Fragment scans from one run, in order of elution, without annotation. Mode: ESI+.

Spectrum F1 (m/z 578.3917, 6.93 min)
LARGE (>20%)	520.3046
SMALL (<20%)	519.3353,542.5426,543.3065,559.4604,560.5024,561.2491,569.4498

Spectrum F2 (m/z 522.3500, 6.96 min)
LARGE (>20%)	104.1067,184.0730,185.0767,186.0774,522.3449
SMALL (<20%)	105.1099,504.3350

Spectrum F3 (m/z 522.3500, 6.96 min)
LARGE (>20%)	504.3583
SMALL (<20%)	184.0687,185.0543,186.0567,502.4394,503.4646

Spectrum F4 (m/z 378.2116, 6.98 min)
LARGE (>20%)	99.0513,101.0325,111.0881,113.1060,115.0385,141.0921,157.0417,248.2176,359.3069,360.2924,361.2674
SMALL (<20%)	123.0641,155.0840,343.3000

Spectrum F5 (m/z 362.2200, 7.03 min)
LARGE (>20%)	344.2469,345.1341
SMALL (<20%)	97.0436,99.0650,101.0374,113.0404,115.0703,123.0474,157.1105,215.1479,260.1822,302.2041,327.1495,343.2890

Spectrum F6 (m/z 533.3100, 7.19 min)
LARGE (>20%)	403.1367,473.3154,515.3766,516.3110,524.7601
SMALL (<20%)	409.3325,459.2965,471.4829,475.3336,487.3884,489.3631,497.2636,498.2754,514.5272

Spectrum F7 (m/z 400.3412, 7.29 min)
LARGE (>20%)	341.2574,400.3461
SMALL (<20%)	85.0421,199.0764,200.0707,239.2331,299.1598,300.1631,311.3011,382.3724,383.2376

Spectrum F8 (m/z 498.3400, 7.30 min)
LARGE (>20%)	184.0732,185.0768,186.0777
SMALL (<20%)	104.1065,498.3462

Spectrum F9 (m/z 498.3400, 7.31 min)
LARGE (>20%)	184.0939,185.0780,186.0635,479.4219,480.3882
SMALL (<20%)	478.3783

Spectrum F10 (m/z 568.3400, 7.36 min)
LARGE (>20%)	104.1067,509.2628
SMALL (<20%)	146.9817,568.3347

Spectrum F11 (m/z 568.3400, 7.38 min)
LARGE (>20%)	509.2805,551.3555
SMALL (<20%)	477.9520,507.4560,508.5075,510.2709,532.3129,533.3333,549.3925,550.3992

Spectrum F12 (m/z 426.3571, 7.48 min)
LARGE (>20%)	265.2674,283.2056,297.2382,367.2867
SMALL (<20%)	157.1017,167.1981,181.2037,227.1732,241.1856,247.2732,255.1897,269.1989,311.2327,325.2843

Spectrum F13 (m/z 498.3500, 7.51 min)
LARGE (>20%)	104.1068,184.0733,185.0770,498.3456
SMALL (<20%)	105.1100,186.0777,479.3324,480.3351

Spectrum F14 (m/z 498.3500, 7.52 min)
LARGE (>20%)	184.1791,479.4046,480.2118
SMALL (<20%)	185.1093

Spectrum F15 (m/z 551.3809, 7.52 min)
LARGE (>20%)	146.9818,346.3332,492.3073
SMALL (<20%)	368.3149,551.3825

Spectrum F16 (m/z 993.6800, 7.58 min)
LARGE (>20%)	496.3927,497.3671,498.3302,599.4753,600.4766,601.4553
SMALL (<20%)	478.3895,479.3671,480.3705,510.3512,511.3753,512.3932

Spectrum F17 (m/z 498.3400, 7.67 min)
LARGE (>20%)	184.0873,479.4445,480.3931
SMALL (<20%)	104.1309,105.1311,185.1127,186.1061,478.4849

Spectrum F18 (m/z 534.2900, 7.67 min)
LARGE (>20%)	104.1067,475.2210
SMALL (<20%)	419.1865,478.2596,534.2911

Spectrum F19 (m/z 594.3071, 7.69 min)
LARGE (>20%)	534.3286,535.3204
SMALL (<20%)	184.0688,475.2942,478.3004,520.3635,536.5023,558.4905,559.3563,575.5560,576.4900,577.4622,585.9366

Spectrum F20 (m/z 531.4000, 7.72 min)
LARGE (>20%)	104.1067,184.0732,185.0769,186.0775,531.4046
SMALL (<20%)	105.1100,512.3913,513.3945

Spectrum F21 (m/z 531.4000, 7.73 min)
LARGE (>20%)	184.0763,512.4225,513.4114
SMALL (<20%)	185.0622,186.0516,511.7472

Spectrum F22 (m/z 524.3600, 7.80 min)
LARGE (>20%)	184.0620,505.4022,506.3779
SMALL (<20%)	185.0620,186.0683,504.3988,524.3561

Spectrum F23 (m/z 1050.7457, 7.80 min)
LARGE (>20%)	104.1069,184.0733,522.3558,529.3991
SMALL (<20%)	258.1101,504.3451,511.3885,523.3586,530.4023

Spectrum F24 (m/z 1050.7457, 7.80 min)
LARGE (>20%)	522.4305,529.4671,625.5110,632.5482
SMALL (<20%)	504.4224,511.4738,523.3983,528.6786,536.4264,543.5412

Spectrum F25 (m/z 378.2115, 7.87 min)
LARGE (>20%)	97.0406,99.0414,101.0356,111.0814,115.0051,123.0544,157.0147,195.2207,248.1901,343.2396,360.2839,361.1314
SMALL (<20%)	113.1383,141.0885

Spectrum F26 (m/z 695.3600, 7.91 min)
LARGE (>20%)	677.3675,686.6799,687.3661,695.3699
SMALL (<20%)	365.0976,565.2820,581.2391,607.1150,621.4297,633.5722,635.0068,637.4505,657.0063,678.4332

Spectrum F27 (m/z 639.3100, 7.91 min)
LARGE (>20%)	527.1859,582.2459,583.2487
SMALL (<20%)	337.0236,338.0267,339.0284,393.0861,394.0893,395.0916,470.1204,471.1227,526.1834,639.3112

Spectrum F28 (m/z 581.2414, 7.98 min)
LARGE (>20%)	525.3483,526.1813

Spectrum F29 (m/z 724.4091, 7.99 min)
LARGE (>20%)	594.4297,638.4307,659.4574,663.4592,664.4738,689.5486,700.9512,706.3970,707.4265,716.1702
SMALL (<20%)	510.2264,608.4172,665.4232,692.6299

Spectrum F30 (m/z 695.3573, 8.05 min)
LARGE (>20%)	686.9412
SMALL (<20%)	337.3186,449.4349,451.3692,466.4281,507.3194,509.3825,522.5541,637.2729,659.3351,660.4850,665.5729,677.4730,678.5409

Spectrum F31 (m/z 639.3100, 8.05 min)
LARGE (>20%)	527.1862,582.2460,583.2491
SMALL (<20%)	393.0858,394.0896,395.0919,526.1836,639.3114

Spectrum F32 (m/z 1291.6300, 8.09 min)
LARGE (>20%)	655.4046,733.5090,979.6949,1172.0286,1247.9496,1276.0328
SMALL (<20%)	279.1722,791.9952,889.5245,1034.1273,1180.3441,1233.2745,1234.2104,1234.9938

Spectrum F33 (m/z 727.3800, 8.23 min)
LARGE (>20%)	613.2689,669.3308,727.3815
SMALL (<20%)	369.1815

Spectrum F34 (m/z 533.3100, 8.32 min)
LARGE (>20%)	104.1068,473.2632,474.2667
SMALL (<20%)	105.1100,146.9818

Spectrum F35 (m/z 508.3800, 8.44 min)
LARGE (>20%)	104.0931,490.3948
SMALL (<20%)	184.0748,431.3305,448.3635,449.2827,473.1507,489.4792,491.2867

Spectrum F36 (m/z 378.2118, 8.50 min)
LARGE (>20%)	97.1045,99.0599,101.1047,111.0843,113.0503,115.0603,141.1599,157.0948,248.1859,318.2426,319.2333,360.3869,361.3109
SMALL (<20%)	109.0957

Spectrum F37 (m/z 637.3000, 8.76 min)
LARGE (>20%)	525.1797,581.2417,637.3046
SMALL (<20%)	393.0858

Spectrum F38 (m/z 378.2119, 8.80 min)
LARGE (>20%)	99.0627,115.0886,123.1153,141.1393,157.1404,248.2459,318.2169,319.3025,343.2322,360.2963,361.2398
SMALL (<20%)	111.1512,287.1556,342.2726

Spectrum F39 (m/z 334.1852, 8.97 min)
LARGE (>20%)	99.1261,109.1278,113.0544,115.1211,149.1331,157.1220,169.1034,171.1291,316.1337,317.1338
SMALL (<20%)	123.1276,215.1216,274.2545,298.8173

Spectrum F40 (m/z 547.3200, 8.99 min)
LARGE (>20%)	487.1990,529.4250,530.3475
SMALL (<20%)	417.0802,433.3512,459.4645,485.4145,488.3489,489.2904,503.3915,511.4489,512.2608,528.5309,538.9692

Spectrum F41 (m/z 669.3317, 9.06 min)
LARGE (>20%)	613.3215
SMALL (<20%)	369.2500,425.2452,539.3414,557.3516,595.3630,609.5054,611.4928,651.5352

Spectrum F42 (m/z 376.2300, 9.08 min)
LARGE (>20%)	99.0367,157.0843,341.1872,358.3961,359.2242
SMALL (<20%)	97.0565,109.1026,111.1251,113.1300,115.0259,123.1416,169.2042,171.2038,316.2211

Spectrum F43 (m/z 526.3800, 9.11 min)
LARGE (>20%)	104.1068,184.0732,185.0769,186.0775,526.3766
SMALL (<20%)	105.1100,507.3636,508.3668

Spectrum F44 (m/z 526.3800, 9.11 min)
LARGE (>20%)	184.1309,507.4358,508.3935
SMALL (<20%)	185.0933

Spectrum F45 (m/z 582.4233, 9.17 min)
LARGE (>20%)	524.4003
SMALL (<20%)	283.3234,525.1254,526.2083,564.3799,565.4593,582.4158

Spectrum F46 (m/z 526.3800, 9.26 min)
LARGE (>20%)	104.1067,184.0731,185.0768,186.0775,526.3766
SMALL (<20%)	105.1099,508.3668

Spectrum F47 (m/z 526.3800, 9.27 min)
LARGE (>20%)	184.0458,507.4193,508.3816
SMALL (<20%)	185.0524,186.0408,506.4572

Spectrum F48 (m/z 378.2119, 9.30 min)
LARGE (>20%)	99.0357,111.1130,113.1423,115.0258,122.9913,141.1807,157.1466,248.2414,343.2893,360.1097,361.1963
SMALL (<20%)	290.2841,318.2430,320.0815

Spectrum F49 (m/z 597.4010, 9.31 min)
LARGE (>20%)	219.1435
SMALL (<20%)	524.3116,579.5890,580.3621

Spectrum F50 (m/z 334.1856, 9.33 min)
LARGE (>20%)	97.1170,115.1092,169.0805,171.2046,215.1561,299.3118,316.3054,317.2110
SMALL (<20%)	99.1063,109.1343,123.1669,157.1193,274.1283,298.3317

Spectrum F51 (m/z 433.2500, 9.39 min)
LARGE (>20%)	415.3566,416.2280
SMALL (<20%)	167.1594,303.2622,319.0427,320.9730,345.1985,373.2594,375.2563,387.2657,389.3795,397.3860,398.2648,414.4053

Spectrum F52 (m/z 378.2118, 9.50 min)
LARGE (>20%)	97.1057,99.0627,111.0574,113.1538,115.0808,123.0989,141.1236,157.0912,248.2326,318.3142,343.3274,359.4343,360.2766,361.2084

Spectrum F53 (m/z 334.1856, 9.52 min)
LARGE (>20%)	97.0880,101.0751,113.0493,149.1931,169.1902,171.1404,274.2715,316.3580,317.1736
SMALL (<20%)	109.1369,115.0937,157.1790,204.1120,299.2070

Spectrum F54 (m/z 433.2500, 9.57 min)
LARGE (>20%)	415.3675,416.2785
SMALL (<20%)	165.1439,166.1767,319.2994,321.0814,345.1985,361.2389,373.2987,375.2470,387.4478,389.4177,397.3235,398.3157

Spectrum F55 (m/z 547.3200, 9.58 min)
LARGE (>20%)	417.2534,487.3134,528.6380,529.4492,530.3434
SMALL (<20%)	357.2511,415.3080,459.3035,485.3990,488.3615,489.3549,503.3293,511.4208,512.3460

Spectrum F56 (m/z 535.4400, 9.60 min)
LARGE (>20%)	499.4679,517.4465,535.4439
SMALL (<20%)	357.3636,375.3908,377.3628,391.3636,457.4422,467.4054,475.4463,477.3936,485.4298,503.4797,518.4321

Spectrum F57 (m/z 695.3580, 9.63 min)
LARGE (>20%)	565.3398,607.4815,635.5472,637.4109,659.4767,677.5966
SMALL (<20%)	409.2041,451.2576,463.3080,491.3552,507.1776,523.1472,676.6362,678.6580

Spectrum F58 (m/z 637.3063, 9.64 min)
LARGE (>20%)	637.3051
SMALL (<20%)	147.1170,189.1638,260.9925,337.0236,363.1726,393.0863,394.0896,413.0555,449.1488,469.1181,525.1806,581.2426

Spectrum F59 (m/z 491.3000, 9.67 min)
LARGE (>20%)	403.3550,431.1787,473.3834,474.2789
SMALL (<20%)	321.2281,361.3283,391.3270,417.2625,429.3897,433.3361,445.2859,447.3053,455.2893,472.3587

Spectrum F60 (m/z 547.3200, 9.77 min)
LARGE (>20%)	487.2906,528.6295,529.4580,530.4464
SMALL (<20%)	309.3653,417.2688,433.4260,459.2569,473.3965,485.5449,489.3683,501.4451,503.3363,511.5479

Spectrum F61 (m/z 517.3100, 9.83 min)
LARGE (>20%)	457.2882,459.1907,499.3032,500.3443
SMALL (<20%)	255.2010,329.2386,387.2756,429.4037,441.3262,443.3215,473.3670,481.4708,482.3680,485.4401

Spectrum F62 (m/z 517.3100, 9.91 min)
LARGE (>20%)	109.1006,123.0417,137.0567,183.0621,195.0998,197.0781,237.1098,253.1444,255.1209,269.1323,271.1177,311.1486,327.1792,387.2039

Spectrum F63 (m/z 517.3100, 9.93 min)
LARGE (>20%)	387.2633,499.3711,500.2865
SMALL (<20%)	255.2604,327.2316,385.3099,429.4040,443.2021,457.1816,459.2470,467.5163,482.2830,485.4537,508.8728

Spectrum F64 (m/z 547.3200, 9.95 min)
LARGE (>20%)	417.2072,487.4226,529.4186,530.4323
SMALL (<20%)	343.1302,459.3531,485.4001,486.7271,489.3505,501.5099,503.1618,511.3243,512.2983,528.5092

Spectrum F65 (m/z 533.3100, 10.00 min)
LARGE (>20%)	473.2612,474.3941,497.5211,515.5028,516.3504,524.8057
SMALL (<20%)	403.2770,445.2988,459.2500,475.3062,487.5042,489.2775,498.4177,514.5866

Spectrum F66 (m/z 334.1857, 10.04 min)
LARGE (>20%)	99.0406,101.1354,149.0982,169.1277,171.0947,316.3613,317.2097
SMALL (<20%)	109.0733,111.1440,115.1349,123.1121,157.1853,204.2370,299.2164

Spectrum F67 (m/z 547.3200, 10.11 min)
LARGE (>20%)	487.4005,528.5630,529.4700,530.3698
SMALL (<20%)	255.0785,417.2981,459.3398,473.4331,488.4034,489.4461,501.5482,503.3970,511.4559,512.3287

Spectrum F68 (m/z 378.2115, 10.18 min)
LARGE (>20%)	97.1273,99.0028,101.0576,112.9807,115.1179,123.0888,141.1430,157.0398,248.2128,343.1450,360.2755,361.2577
SMALL (<20%)	109.1004,318.2578

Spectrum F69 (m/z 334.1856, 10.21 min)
LARGE (>20%)	97.0620,99.1146,101.1112,113.0764,115.0672,149.1666,169.0591,171.1180,299.2153,316.2347,317.1751
SMALL (<20%)	204.1860,215.2077,274.0763

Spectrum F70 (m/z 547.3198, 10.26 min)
LARGE (>20%)	487.3200,528.6057,529.4307,530.3189
SMALL (<20%)	417.2221,459.3670,473.2917,485.3812,489.3790,501.4050,503.3028,511.3745,512.2932,538.9665

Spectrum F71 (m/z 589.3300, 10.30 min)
LARGE (>20%)	459.2988,501.2579,529.3505,531.2329,571.4987,572.3322
SMALL (<20%)	401.2670,515.2996,527.3932,528.6268,543.4512,545.4388,557.3287,570.6428

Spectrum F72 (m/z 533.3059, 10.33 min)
LARGE (>20%)	403.3105,445.2995,473.3501,497.3985,515.4204,516.3346,524.7899
SMALL (<20%)	457.3339,471.3647,475.3671,487.2847,498.3397,514.6661,521.9670

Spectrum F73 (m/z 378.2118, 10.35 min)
LARGE (>20%)	101.0694,111.0995,113.0393,115.0301,123.1187,157.0743,248.2501,318.2524,343.2996,359.3304,360.3024,361.3093
SMALL (<20%)	141.1839,315.1920

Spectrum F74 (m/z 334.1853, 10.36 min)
LARGE (>20%)	97.0913,99.1081,101.1223,115.0731,149.1061,157.0015,169.0905,171.0940,299.1689,316.2097,317.1822
SMALL (<20%)	109.0993,113.0527,140.9987

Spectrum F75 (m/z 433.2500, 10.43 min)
LARGE (>20%)	415.4051,416.2812
SMALL (<20%)	289.2912,320.9773,322.9108,345.2855,373.2641,375.3179,387.3358,389.2970,397.3979,398.2465,414.4547,424.8048

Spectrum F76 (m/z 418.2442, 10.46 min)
LARGE (>20%)	95.0851,97.0643,109.1010,113.0599,123.0807,123.1164,283.9042,291.2327,305.1339,359.2458,363.1651,401.2452,401.3056,401.3360

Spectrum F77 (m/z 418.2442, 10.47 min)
LARGE (>20%)	359.2264,401.2389,402.2546
SMALL (<20%)	123.0823,275.1700,291.1696,293.2918,331.1911,361.2921,363.2711,373.2243,375.2633,383.3046,384.2111

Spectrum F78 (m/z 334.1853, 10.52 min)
LARGE (>20%)	97.1311,99.1320,101.0706,113.0941,157.1508,169.0795,171.1326,215.2520,299.2187,316.2289,317.1687
SMALL (<20%)	109.0833,149.1056,274.1852

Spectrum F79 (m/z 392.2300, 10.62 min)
LARGE (>20%)	113.0590,149.0117,157.1262,280.1638,357.2680,374.2924,375.2206
SMALL (<20%)	149.9895,167.1062,262.2165,279.2696,329.2536,356.2661,373.3763

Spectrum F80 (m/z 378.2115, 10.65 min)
LARGE (>20%)	99.0417,101.0628,109.0936,111.0634,113.1357,115.1530,141.1524,142.0981,157.0618,248.2072,318.1959,343.1894,360.2874,361.2027

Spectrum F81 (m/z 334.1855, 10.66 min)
LARGE (>20%)	97.0323,113.0164,169.0869,316.2037,317.1853
SMALL (<20%)	99.0517,101.1144,115.0934,123.1315,157.0880,167.1913,215.1946,274.2762,299.2501

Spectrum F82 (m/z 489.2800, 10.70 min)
LARGE (>20%)	97.0638,109.1011,115.0161,123.0425,133.0857,177.1136,181.0840,197.0792,279.9654,295.1384,317.1062,335.1143,425.6544,462.4338

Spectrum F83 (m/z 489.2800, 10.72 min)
LARGE (>20%)	429.2556,471.3462,472.3073,480.7820
SMALL (<20%)	254.9872,317.1752,359.0773,377.1330,401.2668,415.2188,431.2430,453.3608,454.2985,470.5630

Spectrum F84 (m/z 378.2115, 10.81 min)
LARGE (>20%)	97.0791,99.0802,101.0481,113.0404,115.0875,123.0939,140.9814,157.0954,248.1223,317.9817,360.2591,361.2073,378.2096
SMALL (<20%)	343.2420

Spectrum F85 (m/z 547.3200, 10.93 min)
LARGE (>20%)	416.9826,428.3363,487.1531,528.6552,529.4364,530.3443
SMALL (<20%)	371.2968,372.3323,427.3458,459.2732,489.3235,503.2715,511.2695,512.3198

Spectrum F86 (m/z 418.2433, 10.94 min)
LARGE (>20%)	363.2033,401.3071,402.2537
SMALL (<20%)	195.0964,275.1355,319.2019,331.3396,359.1659,361.2691,373.2686,375.2622,383.1287,384.2456,400.4007

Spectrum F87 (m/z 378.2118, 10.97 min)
LARGE (>20%)	99.0581,101.1139,111.0608,113.1276,115.0472,123.1607,156.9921,248.2402,360.2828,361.2466
SMALL (<20%)	141.1204,159.1467,318.2578,343.2498

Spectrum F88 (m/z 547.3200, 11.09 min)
LARGE (>20%)	487.2625,528.5813,529.4448,530.3228
SMALL (<20%)	361.2356,375.2686,417.3428,447.2046,459.3594,485.3685,489.2989,503.3321,511.3743,512.3580

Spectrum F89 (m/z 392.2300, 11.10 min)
LARGE (>20%)	97.0985,99.0716,113.0621,149.0033,150.0998,279.1301,280.1834,357.3159,374.3113,375.2188
SMALL (<20%)	157.1388,167.0247,262.1562,332.1555

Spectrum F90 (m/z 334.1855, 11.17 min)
LARGE (>20%)	101.0631,113.1201,115.1091,171.0396,316.2336,317.1685
SMALL (<20%)	99.0771,149.0930,157.1372,167.1230,169.1568,215.1793,274.2556,299.2054

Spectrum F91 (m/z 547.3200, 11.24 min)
LARGE (>20%)	417.2567,487.3113,528.6310,529.4714,530.4271
SMALL (<20%)	447.4249,459.3042,471.3969,473.4062,485.4419,489.2834,501.3430,503.3366,511.5509

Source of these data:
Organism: Homo sapiens
Mass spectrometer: LTQ Velos ETD
Material: blood plasma
Method: LC-MS/MS lipidomics, positive mode
Title: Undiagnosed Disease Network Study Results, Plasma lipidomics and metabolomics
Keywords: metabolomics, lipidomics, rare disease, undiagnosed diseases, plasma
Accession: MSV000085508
